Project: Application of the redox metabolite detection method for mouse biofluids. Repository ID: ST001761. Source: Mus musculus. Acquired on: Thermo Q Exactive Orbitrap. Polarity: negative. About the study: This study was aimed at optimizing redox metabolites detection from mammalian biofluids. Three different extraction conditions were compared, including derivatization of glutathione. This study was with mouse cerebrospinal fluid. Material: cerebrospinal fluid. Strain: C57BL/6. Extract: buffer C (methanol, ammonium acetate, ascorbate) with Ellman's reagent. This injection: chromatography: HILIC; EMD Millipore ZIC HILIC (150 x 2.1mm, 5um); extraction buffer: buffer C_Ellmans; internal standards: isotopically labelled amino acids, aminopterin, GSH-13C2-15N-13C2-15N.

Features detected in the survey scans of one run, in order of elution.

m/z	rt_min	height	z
219.072	8.77	5.0e5	2
113.025	8.77	4.1e5	-
179.057	8.77	2.0e5	-
172.959	8.77	1.6e5	-
458.906	8.77	1.2e5	-
101.025	8.80	1.2e6	-
130.015	8.80	3.0e5	-
110.026	8.80	2.3e5	-
206.033	8.80	1.7e5	-
154.063	8.80	1.6e5	-
96.978	8.80	1.1e5	-
394.947	8.82	2.3e5	-
395.003	8.82	1.0e5	-
257.983	8.82	2.8e6	-
192.025	8.82	6.9e5	1
349.061	8.82	5.9e5	1
307.991	8.82	5.7e5	-
394.995	8.82	2.9e5	-
341.075	8.82	2.8e5	-
163.075	8.82	2.8e5	-
259.979	8.82	2.5e5	-
348.065	8.82	1.8e5	-
350.978	8.82	1.8e5	1
71.014	8.85	4.5e5	-
233.156	8.85	1.5e5	-
175.014	8.85	1.3e5	-
395.025	8.85	1.2e5	-
89.025	8.87	1.1e6	-
389.037	8.87	2.6e5	1
80.966	8.87	2.0e5	-
327.036	8.87	1.7e5	1
349.045	8.87	1.6e5	-
261.151	8.87	1.1e5	-
279.001	8.89	2.4e5	-
119.036	8.90	6.6e5	-
112.989	8.90	4.6e5	-
365.039	8.90	4.2e5	-
218.032	8.90	3.5e5	-
201.023	8.90	3.4e5	-
116.984	8.90	1.5e5	-
407.048	8.90	1.1e5	1
385.066	8.92	1.4e6	1
113.025	8.92	1.2e6	-
197.008	8.92	5.0e5	-
372.034	8.92	4.2e5	-
76.971	8.92	3.3e5	-
165.021	8.92	3.0e5	-
353.995	8.92	2.0e5	-
128.000	8.92	1.9e5	-
88.041	8.92	1.9e5	-
357.030	8.92	1.5e5	-
175.006	8.95	8.7e5	-
571.003	8.95	8.6e5	1
71.014	8.95	8.3e5	-
189.006	8.95	5.2e5	-
130.024	8.95	2.8e5	-
363.077	8.95	2.1e5	-
88.013	8.95	1.3e5	-
374.057	8.95	1.3e5	-
393.052	8.97	9.9e5	1
115.077	8.97	4.9e5	-
117.020	8.97	4.5e5	-
95.981	8.97	2.0e5	-
237.126	8.97	1.8e5	-
239.061	8.97	1.1e5	-
374.045	9.00	1.2e6	-
571.058	9.00	6.4e5	1
437.023	9.00	4.2e5	-
131.036	9.00	3.5e5	-
392.055	9.00	3.0e5	-
501.219	9.00	2.7e5	-
441.184	9.00	1.9e5	-
286.922	9.00	1.7e5	-
293.181	9.00	1.6e5	1
350.978	9.00	1.6e5	-
557.062	9.00	1.5e5	-
570.051	9.00	1.4e5	-
534.962	9.00	1.2e5	-
394.019	9.00	1.2e5	-
376.009	9.02	2.0e5	-
233.157	9.02	1.9e5	-
175.008	9.05	2.1e6	-
157.015	9.05	3.0e5	-
381.029	9.05	2.4e5	-
72.994	9.05	2.2e5	-
351.083	9.05	2.0e5	-
543.065	9.05	1.8e5	-
438.027	9.05	1.4e5	-
351.042	9.07	1.1e5	-
73.030	9.07	4.4e5	-
350.053	9.07	2.8e5	-
117.009	9.09	4.5e5	-
502.223	9.09	2.3e5	-
579.044	9.09	1.5e5	-
257.982	9.12	1.6e6	1
571.000	9.12	1.6e6	1
253.004	9.12	1.2e6	-
85.030	9.12	1.0e6	-
426.939	9.12	9.4e5	1
393.016	9.12	7.9e5	-
83.014	9.12	4.5e5	-
535.078	9.12	3.6e5	-
260.993	9.12	3.3e5	-
276.988	9.12	2.6e5	-
377.042	9.12	2.0e5	-
364.993	9.12	1.8e5	-
375.005	9.14	1.2e6	-
86.001	9.14	4.9e5	-
565.040	9.14	4.8e5	-
283.266	9.14	2.7e5	-
419.013	9.14	2.2e5	-
325.187	9.17	5.3e5	-
253.219	9.17	4.0e5	1
234.993	9.17	3.9e5	-
265.149	9.17	3.1e5	-
300.041	9.17	2.6e5	1
376.043	9.17	2.3e5	-
127.004	9.19	2.4e6	-
99.009	9.19	1.1e6	-
131.036	9.19	6.7e5	-
389.016	9.19	4.6e5	-
487.204	9.19	3.2e5	-
375.017	9.19	2.9e5	-
350.052	9.19	2.8e5	-
398.006	9.19	2.7e5	-
223.030	9.19	2.6e5	-
386.069	9.19	2.4e5	-
574.038	9.19	2.3e5	1
515.234	9.19	2.3e5	-
394.056	9.19	2.2e5	-
406.011	9.22	2.3e6	1
112.989	9.22	7.1e5	-
124.008	9.22	6.3e5	-
549.061	9.22	4.7e5	1
199.171	9.22	3.7e5	-
534.963	9.22	1.9e5	-
473.188	9.22	1.6e5	-
175.039	9.24	2.1e6	-
573.034	9.24	9.6e5	-
115.006	9.24	8.5e5	-
297.049	9.24	2.1e5	-
392.067	9.24	1.6e5	-
262.019	9.24	1.4e5	-
438.024	9.24	1.4e5	-
397.001	9.27	4.7e5	-
121.030	9.27	3.2e5	-
220.179	9.27	3.0e5	-
279.234	9.27	1.6e5	-
249.150	9.27	1.4e5	-
94.981	9.29	2.5e6	-
175.048	9.29	7.6e5	-
128.036	9.29	5.6e5	-
157.015	9.29	3.6e5	-
127.052	9.29	3.3e5	-
369.059	9.29	1.8e5	-
241.218	9.29	1.4e5	-
282.253	9.29	1.4e5	-
371.068	9.29	1.1e5	-
376.044	9.31	3.1e5	-
533.061	9.31	1.8e5	1
257.983	9.32	2.8e6	1
571.001	9.32	2.3e6	1
426.940	9.32	1.5e6	1
229.978	9.32	1.2e6	1
135.031	9.32	1.1e6	-
182.010	9.32	6.3e5	-
260.994	9.32	5.4e5	1
138.987	9.32	4.3e5	-
309.020	9.32	4.2e5	-
83.014	9.32	4.0e5	-
115.077	9.32	3.9e5	-
229.988	9.32	2.9e5	-
391.035	9.32	2.9e5	-
276.989	9.32	2.8e5	-
392.055	9.32	2.2e5	-
539.027	9.32	1.9e5	-
321.987	9.32	1.6e5	-
362.995	9.32	1.4e5	-
398.004	9.32	1.4e5	-
374.056	9.32	1.3e5	-
398.958	9.32	1.3e5	-
566.043	9.32	1.3e5	-
614.966	9.32	1.2e5	-
364.993	9.32	1.1e5	1
353.010	9.32	1.0e5	-
111.009	9.34	1.3e6	-
138.021	9.34	8.1e5	-
146.066	9.34	2.0e5	-
261.151	9.34	1.4e5	-
362.053	9.34	1.1e5	-
269.250	9.34	1.1e5	-
119.036	9.37	4.3e5	-
95.981	9.37	1.8e5	-
223.030	9.37	1.2e5	-
135.972	9.39	7.9e5	-
277.945	9.42	2.5e6	1
257.983	9.42	2.1e6	1
375.040	9.42	1.9e6	-
571.002	9.42	1.5e6	1
426.940	9.42	9.9e5	1
